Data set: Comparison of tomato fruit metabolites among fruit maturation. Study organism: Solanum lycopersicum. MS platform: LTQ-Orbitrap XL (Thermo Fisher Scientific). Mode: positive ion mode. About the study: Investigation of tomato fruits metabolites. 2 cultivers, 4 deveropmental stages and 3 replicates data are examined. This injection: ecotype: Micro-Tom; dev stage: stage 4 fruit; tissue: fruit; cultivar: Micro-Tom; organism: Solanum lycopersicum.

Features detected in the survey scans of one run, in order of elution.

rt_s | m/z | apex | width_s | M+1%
289 | 420.259 | 4.0e4 | 122 | -
291 | 239.139 | 5.9e4 | 17 | -
291 | 204.159 | 4.3e4 | 23 | -
293 | 235.184 | 7.7e4 | 15 | -
293 | 235.176 | 6.1e4 | 15 | -
294 | 318.155 | 2.7e5 | 25 | 18
298 | 113.132 | 7.9e4 | 487 | -
300 | 199.142 | 5.2e4 | 17 | -
300 | 416.373 | 4.0e4 | 146 | -
302 | 370.171 | 1.5e5 | 21 | 13
302 | 127.112 | 8.5e4 | 19 | -
302 | 191.091 | 6.0e4 | 19 | -
302 | 187.126 | 5.2e4 | 283 | -
302 | 248.149 | 5.1e4 | 71 | -
302 | 211.096 | 4.8e4 | 66 | -
302 | 145.122 | 4.0e4 | 21 | -
304 | 452.176 | 6.6e4 | 19 | -
308 | 139.075 | 5.6e4 | 217 | -
308 | 469.145 | 4.1e4 | 17 | -
310 | 631.198 | 1.2e5 | 15 | 28
314 | 135.102 | 8.1e4 | 21 | -
315 | 220.118 | 3.6e5 | 23 | 11
315 | 376.233 | 4.2e4 | 194 | -
315 | 278.160 | 4.1e4 | 88 | -
321 | 202.144 | 4.2e4 | 31 | -
323 | 327.421 | 5.7e4 | 8 | -
323 | 363.092 | 4.5e4 | 27 | -
323 | 314.181 | 4.3e4 | 19 | -
329 | 360.132 | 1.9e5 | 21 | 15
329 | 342.212 | 7.0e4 | 17 | -
329 | 343.106 | 4.7e4 | 23 | -
329 | 181.053 | 4.3e4 | 21 | -
331 | 235.176 | 7.1e4 | 13 | -
331 | 325.092 | 4.6e4 | 37 | -
333 | 332.134 | 2.4e5 | 21 | 15
333 | 199.143 | 5.5e4 | 41 | -
333 | 186.076 | 4.4e4 | 20 | -
335 | 204.087 | 2.0e5 | 20 | 8
335 | 236.059 | 1.2e5 | 21 | -
335 | 312.130 | 7.7e4 | 20 | -
335 | 427.378 | 5.0e4 | 203 | -
335 | 158.081 | 4.9e4 | 24 | -
340 | 115.075 | 1.5e5 | 28 | -
340 | 176.107 | 5.6e4 | 16 | -
342 | 133.086 | 3.8e5 | 22 | 7
342 | 295.139 | 2.6e5 | 20 | 13
342 | 340.197 | 6.0e4 | 24 | 33
342 | 281.160 | 4.4e4 | 20 | -
342 | 349.058 | 4.1e4 | 20 | -
347 | 143.107 | 7.3e4 | 20 | -
347 | 235.184 | 6.9e4 | 17 | -
351 | 199.140 | 5.0e4 | 17 | -
353 | 445.104 | 1.1e5 | 19 | 11
355 | 370.171 | 2.4e5 | 24 | 15
355 | 245.138 | 6.9e4 | 156 | -
359 | 284.197 | 1.3e5 | 23 | 15
359 | 279.159 | 5.0e4 | 274 | -
359 | 466.192 | 4.8e4 | 15 | -
359 | 165.167 | 4.4e4 | 15 | -
359 | 156.654 | 4.1e4 | 12 | -
359 | 327.436 | 4.1e4 | 9 | -
362 | 235.176 | 6.4e4 | 10 | -
362 | 466.138 | 4.0e4 | 15 | -
364 | 199.138 | 4.5e4 | 6 | -
365 | 425.155 | 6.3e4 | 12 | 16
368 | 205.090 | 6.2e4 | 14 | -
368 | 374.148 | 4.5e4 | 31 | -
370 | 205.106 | 6.5e4 | 18 | -
371 | 205.093 | 1.2e5 | 11 | -
371 | 188.067 | 6.8e4 | 10 | -
371 | 205.086 | 5.8e4 | 15 | -
372 | 207.101 | 7.1e4 | 18 | -
372 | 289.049 | 6.2e4 | 21 | -
374 | 144.081 | 4.5e4 | 18 | -
375 | 159.092 | 6.1e4 | 16 | -
375 | 237.087 | 5.0e4 | 18 | -
375 | 304.014 | 4.9e4 | 16 | -
375 | 132.081 | 4.5e4 | 15 | -
376 | 146.060 | 2.0e5 | 19 | -
376 | 206.094 | 9.6e4 | 16 | -
376 | 775.213 | 3.9e4 | 9 | -
379 | 205.102 | 1.1e5 | 19 | -
379 | 567.182 | 9.5e4 | 18 | 33
379 | 305.022 | 8.2e4 | 18 | -
379 | 205.104 | 7.4e4 | 11 | -
379 | 629.255 | 7.1e4 | 15 | -
379 | 188.075 | 5.9e4 | 15 | -
380 | 199.142 | 5.2e4 | 27 | -
380 | 709.245 | 4.4e4 | 15 | 36
382 | 883.298 | 7.5e4 | 13 | 44
382 | 446.250 | 5.4e4 | 25 | -
383 | 442.192 | 1.9e5 | 18 | 18
383 | 696.235 | 1.5e5 | 12 | 33
383 | 517.155 | 9.8e4 | 12 | 22
383 | 221.175 | 4.3e4 | 13 | -
385 | 522.182 | 9.0e4 | 13 | 32
386 | 204.159 | 5.2e4 | 16 | -
389 | 229.155 | 6.4e4 | 27 | -
391 | 177.034 | 8.8e4 | 269 | -
395 | 199.143 | 5.6e4 | 42 | -
